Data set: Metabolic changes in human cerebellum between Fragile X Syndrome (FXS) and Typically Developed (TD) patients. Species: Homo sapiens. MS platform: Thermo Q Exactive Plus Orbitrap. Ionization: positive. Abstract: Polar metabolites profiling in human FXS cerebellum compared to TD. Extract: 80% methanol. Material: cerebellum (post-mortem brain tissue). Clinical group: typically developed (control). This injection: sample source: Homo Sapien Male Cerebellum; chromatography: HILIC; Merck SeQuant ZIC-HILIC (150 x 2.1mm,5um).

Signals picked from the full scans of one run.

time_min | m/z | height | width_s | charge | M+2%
8.32 | 130.055 | 3.9e5 | 7 | - | -
8.35 | 104.071 | 5.6e5 | 14 | - | -
8.37 | 148.004 | 2.8e5 | 19 | - | -
8.42 | 74.097 | 7.4e6 | 7 | - | -
8.42 | 84.045 | 4.0e6 | 6 | - | -
8.42 | 133.061 | 1.7e6 | 14 | 1 | -
8.42 | 261.144 | 6.5e5 | 15 | 1 | -
8.42 | 87.045 | 4.7e5 | 4 | - | -
8.44 | 100.112 | 6.3e5 | 12 | - | -
8.47 | 104.071 | 9.7e6 | 4 | - | -
8.49 | 235.129 | 6.8e5 | 12 | 1 | -
8.52 | 190.071 | 2.5e6 | 12 | 1 | 1
8.52 | 172.060 | 5.2e5 | 12 | 1 | -
8.52 | 212.053 | 3.7e5 | 15 | 1 | -
8.54 | 74.097 | 7.9e6 | 38 | - | -
8.54 | 86.061 | 7.8e6 | 9 | 1 | -
8.54 | 156.991 | 1.6e6 | 22 | - | -
8.54 | 104.067 | 3.3e5 | 9 | - | -
8.59 | 104.071 | 4.9e7 | 12 | 1 | -
8.59 | 86.061 | 1.1e7 | 9 | 1 | -
8.59 | 118.086 | 4.2e5 | 45 | - | -
8.61 | 87.045 | 1.2e7 | 7 | 1 | -
8.61 | 128.071 | 4.2e5 | 12 | - | -
8.61 | 80.050 | 3.3e5 | 13 | - | -
8.64 | 256.093 | 1.0e6 | 13 | 1 | -
8.64 | 102.055 | 5.9e5 | 4 | - | -
8.64 | 315.158 | 4.4e5 | 12 | 1 | -
8.66 | 84.045 | 3.1e6 | 6 | 1 | -
8.66 | 250.051 | 1.8e6 | 26 | 1 | 10
8.66 | 234.077 | 1.0e6 | 27 | 1 | -
8.66 | 227.114 | 8.6e5 | 10 | 1 | -
8.66 | 365.105 | 3.3e5 | 29 | - | -
8.66 | 192.024 | 3.0e5 | 10 | - | -
8.69 | 84.045 | 5.0e6 | 7 | 1 | -
8.69 | 106.050 | 2.0e6 | 13 | 1 | -
8.69 | 308.091 | 1.1e6 | 13 | 1 | 5
8.69 | 76.040 | 5.6e5 | 10 | - | -
8.69 | 136.022 | 2.8e5 | 462 | - | -
8.71 | 148.054 | 5.0e5 | 11 | - | -
8.71 | 384.115 | 4.7e5 | 10 | 1 | -
8.71 | 214.012 | 3.4e5 | 16 | - | -
8.73 | 88.076 | 5.2e6 | 26 | - | -
8.73 | 122.081 | 4.8e6 | 49 | - | -
8.73 | 216.063 | 3.9e6 | 11 | 1 | 2
8.73 | 118.061 | 1.2e6 | 10 | - | -
8.73 | 238.045 | 1.2e6 | 11 | 1 | -
8.73 | 254.019 | 5.2e5 | 10 | - | -
8.76 | 148.060 | 8.4e7 | 13 | 1 | 1
8.76 | 130.050 | 2.2e7 | 13 | 1 | 1
8.76 | 84.045 | 9.4e6 | 10 | - | -
8.76 | 149.064 | 4.7e6 | 13 | 1 | 1
8.76 | 102.055 | 3.7e6 | 11 | 1 | -
8.76 | 351.033 | 8.5e5 | 11 | 1 | 37
8.76 | 171.076 | 6.8e5 | 10 | 1 | -
8.76 | 100.112 | 6.3e5 | 23 | - | -
8.76 | 245.007 | 4.8e5 | 11 | 1 | 42
8.76 | 198.053 | 4.5e5 | 10 | - | -
8.78 | 246.156 | 4.9e5 | 11 | 1 | -
8.80 | 206.055 | 9.3e5 | 11 | 1 | -
8.80 | 262.050 | 8.9e5 | 14 | - | -
8.80 | 222.029 | 6.7e5 | 10 | - | -
8.80 | 198.037 | 4.0e5 | 10 | - | -
8.80 | 148.065 | 3.7e5 | 14 | - | -
8.80 | 395.161 | 3.5e5 | 10 | 1 | -
8.83 | 184.073 | 5.3e7 | 13 | 1 | 1
8.83 | 367.139 | 8.4e5 | 9 | 1 | -
8.83 | 198.085 | 7.3e5 | 13 | 1 | -
8.83 | 214.059 | 5.1e5 | 11 | 1 | -
8.85 | 176.103 | 9.5e6 | 11 | 1 | 1
8.85 | 159.076 | 5.9e6 | 11 | 1 | -
8.85 | 110.072 | 1.5e6 | 7 | - | -
8.85 | 113.071 | 4.9e5 | 13 | - | -
8.85 | 337.017 | 3.8e5 | 12 | - | -
8.88 | 104.107 | 4.4e5 | 19 | - | -
8.88 | 162.076 | 3.4e5 | 13 | - | -
8.88 | 424.195 | 2.9e5 | 10 | - | -
8.95 | 241.129 | 1.9e7 | 13 | 1 | 1
8.95 | 156.077 | 1.7e7 | 13 | 1 | 1
8.95 | 134.045 | 5.6e6 | 12 | 1 | 1
8.95 | 110.072 | 2.6e6 | 10 | 1 | -
8.95 | 88.040 | 8.2e5 | 13 | - | -
8.95 | 452.217 | 5.7e5 | 14 | 1 | -
8.95 | 228.028 | 5.6e5 | 16 | 1 | 38
8.95 | 95.061 | 4.2e5 | 103 | - | -
8.95 | 75.100 | 4.0e5 | 44 | - | -
8.95 | 116.034 | 3.6e5 | 10 | - | -
8.97 | 171.149 | 3.5e6 | 45 | - | -
8.97 | 230.991 | 1.2e6 | 16 | 1 | 37
8.97 | 223.119 | 1.0e6 | 13 | 1 | -
8.97 | 187.001 | 8.0e5 | 16 | 1 | 38
8.97 | 323.002 | 7.9e5 | 10 | - | -
8.97 | 272.017 | 4.2e5 | 16 | 1 | 38
8.97 | 242.126 | 3.1e5 | 10 | - | -
8.97 | 224.103 | 2.8e5 | 13 | 1 | -
9.00 | 88.076 | 5.0e6 | 13 | 1 | -
9.00 | 100.112 | 6.5e5 | 10 | - | -
9.00 | 83.061 | 3.9e5 | 211 | - | -
9.00 | 139.988 | 3.6e5 | 20 | - | -
9.00 | 344.984 | 3.0e5 | 10 | - | -
9.02 | 263.111 | 2.9e5 | 15 | 1 | -
9.05 | 88.076 | 4.9e6 | 7 | 1 | -
9.17 | 156.991 | 1.3e6 | 6 | - | -
9.19 | 74.097 | 7.4e6 | 18 | - | -
9.19 | 232.129 | 1.5e6 | 13 | 1 | -
9.31 | 245.113 | 7.2e5 | 15 | 1 | -
9.34 | 100.112 | 6.3e5 | 35 | - | -
9.34 | 260.053 | 2.8e5 | 12 | - | -
9.36 | 118.086 | 3.2e5 | 12 | - | -
9.39 | 156.991 | 1.6e6 | 31 | - | -
9.39 | 123.041 | 2.7e5 | 78 | 1 | -
9.41 | 115.964 | 3.1e5 | 57 | - | -
9.46 | 74.097 | 6.9e6 | 23 | - | -
9.46 | 142.026 | 4.8e5 | 4 | - | -
9.48 | 171.149 | 3.3e6 | 9 | - | -
9.48 | 241.031 | 1.4e6 | 13 | 1 | 10
9.48 | 263.013 | 2.9e5 | 12 | - | -
9.51 | 250.051 | 9.0e5 | 32 | 1 | -
9.51 | 104.107 | 6.5e5 | 6 | - | -
9.56 | 164.008 | 4.8e5 | 13 | - | -
9.58 | 142.026 | 1.4e6 | 10 | - | -
9.61 | 74.097 | 7.2e6 | 25 | - | -
9.63 | 132.077 | 2.5e6 | 6 | - | -
9.63 | 118.086 | 3.9e5 | 38 | - | -
9.66 | 247.129 | 5.5e5 | 10 | 1 | -
9.68 | 171.149 | 3.4e6 | 10 | - | -
9.73 | 104.107 | 1.7e8 | 7 | - | -
9.73 | 335.073 | 8.1e5 | 12 | 1 | -
9.73 | 90.092 | 5.1e5 | 41 | 1 | -
9.73 | 233.149 | 3.7e5 | 13 | - | -
9.78 | 122.081 | 4.8e6 | 28 | - | -
9.78 | 290.146 | 3.9e5 | 12 | - | -
9.78 | 223.075 | 3.5e5 | 12 | - | -
9.80 | 88.076 | 5.2e6 | 45 | - | -
9.80 | 104.113 | 5.5e5 | 7 | - | -
9.82 | 105.111 | 1.3e7 | 14 | 1 | -
9.82 | 233.113 | 1.5e6 | 12 | 1 | -
9.85 | 104.107 | 2.2e8 | 9 | 1 | -
9.85 | 122.081 | 4.6e6 | 20 | - | -
9.90 | 171.149 | 3.6e6 | 14 | - | -
9.90 | 156.991 | 1.4e6 | 13 | - | -
9.94 | 100.112 | 6.3e5 | 20 | - | -
9.94 | 142.948 | 3.4e5 | 47 | - | -
9.97 | 88.076 | 5.2e6 | 6 | - | -
9.99 | 74.097 | 7.5e6 | 9 | - | -
10.02 | 236.957 | 3.2e5 | 82 | - | -
10.11 | 156.991 | 1.5e6 | 13 | - | -
10.14 | 100.112 | 6.4e5 | 29 | - | -
10.14 | 90.092 | 4.6e5 | 9 | - | -
10.16 | 104.107 | 6.4e6 | 9 | 1 | -
10.24 | 74.097 | 7.2e6 | 6 | - | -
10.29 | 118.086 | 3.6e5 | 6 | - | -
10.33 | 88.076 | 5.1e6 | 6 | - | -
10.36 | 74.097 | 7.1e6 | 7 | - | -
10.36 | 156.991 | 1.6e6 | 18 | - | -
10.41 | 171.149 | 3.5e6 | 16 | - | -
10.46 | 305.098 | 5.7e6 | 12 | 1 | 2
10.46 | 350.156 | 4.4e6 | 10 | 1 | 3
10.46 | 148.060 | 1.8e6 | 9 | 1 | -
10.46 | 327.080 | 1.6e6 | 12 | 1 | -
10.46 | 343.054 | 8.4e5 | 12 | 1 | 6
10.46 | 631.170 | 3.6e5 | 9 | 1 | -
10.48 | 122.081 | 3.5e6 | 40 | - | -
10.53 | 203.150 | 2.0e6 | 16 | 1 | -
10.65 | 74.097 | 6.5e6 | 9 | - | -
10.75 | 88.076 | 5.1e6 | 32 | - | -
10.80 | 171.149 | 3.5e6 | 19 | - | -
10.92 | 74.097 | 7.1e6 | 10 | - | -
11.02 | 171.149 | 3.6e6 | 32 | - | -
11.16 | 88.076 | 5.3e6 | 26 | - | -
11.16 | 113.108 | 2.2e6 | 230 | - | -
11.16 | 115.964 | 4.3e5 | 88 | - | -
11.19 | 74.097 | 7.3e6 | 6 | - | -
11.19 | 90.092 | 4.8e5 | 32 | - | -
11.29 | 189.160 | 3.0e5 | 16 | 1 | -
11.31 | 90.092 | 4.8e5 | 7 | - | -
11.31 | 133.097 | 3.7e5 | 6 | - | -
11.33 | 156.991 | 2.0e6 | 60 | - | -
11.36 | 74.097 | 7.5e6 | 34 | - | -
11.43 | 116.071 | 2.1e6 | 7 | - | -
11.48 | 250.051 | 3.6e5 | 25 | - | -
11.50 | 133.097 | 2.8e6 | 16 | 1 | 1
11.50 | 115.087 | 6.7e5 | 17 | 1 | -
11.53 | 171.149 | 3.5e6 | 28 | - | -
11.53 | 116.071 | 2.2e6 | 12 | 1 | -
11.72 | 161.128 | 6.4e5 | 23 | 1 | -
11.72 | 118.086 | 3.8e5 | 13 | - | -
11.72 | 95.061 | 3.2e5 | 19 | - | -
11.77 | 156.991 | 1.9e6 | 45 | - | -
11.87 | 90.092 | 5.0e5 | 13 | - | -
11.89 | 74.097 | 7.6e6 | 7 | - | -
12.06 | 118.086 | 3.6e5 | 28 | - | -
12.09 | 104.071 | 3.2e5 | 10 | - | -
12.13 | 88.076 | 5.1e6 | 19 | - | -
12.13 | 171.149 | 3.5e6 | 16 | - | -
12.23 | 74.097 | 7.5e6 | 9 | - | -
12.26 | 156.991 | 1.9e6 | 44 | - | -
12.30 | 137.071 | 1.0e6 | 19 | - | -
12.33 | 147.113 | 1.1e6 | 6 | - | -
12.38 | 74.097 | 7.6e6 | 29 | - | -
12.38 | 95.061 | 3.0e5 | 87 | - | -
12.45 | 122.081 | 3.0e6 | 70 | - | -
12.47 | 171.149 | 3.5e6 | 22 | - | -
12.50 | 130.086 | 3.5e6 | 15 | 1 | -
12.50 | 250.051 | 1.1e6 | 19 | 1 | 8
12.50 | 358.200 | 5.3e5 | 12 | 1 | -
12.50 | 232.165 | 4.6e5 | 15 | 1 | -
12.50 | 118.086 | 3.4e5 | 16 | - | -
12.50 | 129.102 | 2.8e5 | 30 | - | -
12.52 | 147.113 | 8.2e6 | 15 | 1 | 1
12.52 | 84.081 | 1.0e6 | 16 | 1 | -
12.52 | 234.077 | 5.3e5 | 23 | 1 | 5
12.55 | 191.103 | 5.6e5 | 17 | - | -
12.55 | 246.181 | 4.0e5 | 15 | 1 | -
12.55 | 104.071 | 3.6e5 | 81 | - | -
12.55 | 191.077 | 2.9e5 | 20 | - | -
12.55 | 169.095 | 2.9e5 | 16 | - | -
12.72 | 90.092 | 5.3e5 | 25 | - | -
12.76 | 171.149 | 3.5e6 | 12 | - | -
12.79 | 118.086 | 3.4e5 | 13 | - | -
12.81 | 344.059 | 3.1e5 | 10 | 1 | -
12.84 | 322.077 | 9.3e5 | 12 | 1 | -
12.96 | 175.119 | 1.4e7 | 17 | 1 | -
12.96 | 74.097 | 7.7e6 | 29 | - | -
12.96 | 769.150 | 2.8e5 | 23 | - | -
12.98 | 197.101 | 3.5e5 | 19 | - | -
12.98 | 705.305 | 3.2e5 | 19 | - | -
12.98 | 705.222 | 2.7e5 | 25 | - | -
13.01 | 74.097 | 7.2e6 | 9 | - | -
13.05 | 705.138 | 3.7e5 | 15 | - | -
13.10 | 156.991 | 1.9e6 | 26 | - | -
13.10 | 90.092 | 4.9e5 | 7 | - | -
13.20 | 122.081 | 2.5e6 | 17 | - | -
13.22 | 88.076 | 5.2e6 | 9 | - | -
13.25 | 171.149 | 3.5e6 | 12 | - | -
13.30 | 90.092 | 4.8e5 | 10 | - | -
13.32 | 74.097 | 7.8e6 | 15 | - | -
13.37 | 83.061 | 2.9e5 | 83 | - | -
13.39 | 171.149 | 3.5e6 | 6 | - | -
13.47 | 74.097 | 7.2e6 | 6 | - | -
13.51 | 122.081 | 2.7e6 | 6 | - | -
13.54 | 88.076 | 5.5e6 | 12 | - | -
13.54 | 132.077 | 5.1e6 | 6 | - | -
13.54 | 171.149 | 3.7e6 | 16 | - | -
13.54 | 104.107 | 6.5e5 | 6 | - | -
13.54 | 104.071 | 3.4e5 | 39 | - | -
13.56 | 74.097 | 7.6e6 | 6 | 1 | -
13.56 | 90.092 | 5.3e5 | 12 | - | -
13.66 | 74.097 | 7.6e6 | 7 | 1 | -
13.76 | 90.092 | 5.3e5 | 17 | - | -
13.78 | 88.076 | 5.3e6 | 17 | - | -
13.78 | 122.081 | 2.6e6 | 26 | - | -
13.83 | 74.097 | 7.1e6 | 9 | - | -
14.00 | 74.097 | 7.8e6 | 25 | - | -
14.00 | 156.991 | 1.9e6 | 74 | - | -
14.00 | 90.092 | 5.0e5 | 20 | - | -
14.07 | 171.149 | 3.7e6 | 10 | - | -
14.14 | 118.086 | 3.7e5 | 33 | - | -
14.22 | 90.092 | 5.1e5 | 7 | - | -
14.24 | 95.061 | 3.2e5 | 41 | - | -
14.26 | 74.097 | 7.9e6 | 7 | - | -
14.26 | 122.081 | 2.8e6 | 10 | - | -
14.31 | 118.086 | 3.2e5 | 7 | - | -
14.36 | 74.097 | 7.6e6 | 6 | - | -
14.36 | 88.076 | 5.2e6 | 12 | - | -
14.39 | 171.149 | 3.6e6 | 13 | - | -
14.41 | 122.081 | 2.6e6 | 84 | - | -
14.46 | 74.097 | 7.9e6 | 9 | - | -
14.46 | 88.076 | 5.6e6 | 12 | - | -
14.46 | 118.086 | 3.3e5 | 7 | - | -
14.51 | 74.097 | 7.3e6 | 12 | - | -
14.53 | 89.079 | 2.7e5 | 266 | - | -
14.55 | 171.149 | 3.7e6 | 16 | - | -
14.65 | 90.092 | 5.4e5 | 23 | - | -
14.68 | 74.097 | 7.9e6 | 10 | 1 | -
14.68 | 88.076 | 5.5e6 | 17 | - | -
14.70 | 118.086 | 3.4e5 | 10 | - | -
14.80 | 156.991 | 1.9e6 | 22 | - | -
14.82 | 74.097 | 8.2e6 | 20 | - | -
14.82 | 171.149 | 3.7e6 | 16 | - | -
14.82 | 90.092 | 5.3e5 | 13 | - | -
15.01 | 90.092 | 5.5e5 | 20 | - | -
15.01 | 95.061 | 3.3e5 | 52 | 1 | -
15.04 | 74.097 | 7.6e6 | 7 | - | -
15.14 | 88.076 | 5.4e6 | 6 | 1 | -
15.14 | 171.149 | 3.7e6 | 13 | - | -
15.14 | 156.991 | 1.8e6 | 19 | - | -
15.16 | 118.086 | 3.4e5 | 28 | - | -
15.18 | 74.097 | 8.1e6 | 13 | - | -
15.18 | 95.061 | 2.9e5 | 9 | - | -
15.23 | 88.076 | 5.5e6 | 7 | - | -
15.31 | 74.097 | 7.9e6 | 10 | - | -
15.35 | 95.061 | 3.0e5 | 25 | - | -
15.38 | 90.092 | 5.5e5 | 19 | - | -
15.40 | 74.097 | 8.2e6 | 16 | - | -
15.43 | 88.076 | 5.8e6 | 17 | - | -
15.55 | 171.149 | 3.7e6 | 25 | - | -
15.55 | 156.991 | 1.8e6 | 25 | - | -
15.55 | 118.086 | 3.5e5 | 10 | - | -
15.60 | 74.097 | 7.7e6 | 10 | - | -
15.69 | 90.092 | 5.3e5 | 10 | - | -
15.74 | 88.076 | 5.6e6 | 7 | - | -
15.79 | 90.092 | 5.3e5 | 12 | - | -
15.81 | 118.086 | 3.6e5 | 39 | - | -
15.91 | 95.061 | 3.4e5 | 19 | - | -
15.96 | 171.149 | 3.6e6 | 7 | - | -
15.96 | 122.081 | 2.5e6 | 22 | - | -
16.03 | 128.954 | 4.0e5 | 135 | - | -
16.06 | 74.097 | 7.7e6 | 16 | - | -
16.06 | 156.991 | 1.6e6 | 19 | - | -
16.13 | 88.076 | 5.5e6 | 17 | - | -
16.13 | 90.092 | 6.0e5 | 15 | - | -
16.15 | 74.097 | 8.2e6 | 12 | - | -
16.15 | 171.149 | 3.6e6 | 6 | - | -
16.30 | 88.076 | 5.3e6 | 6 | - | -
16.35 | 74.097 | 7.5e6 | 6 | - | -
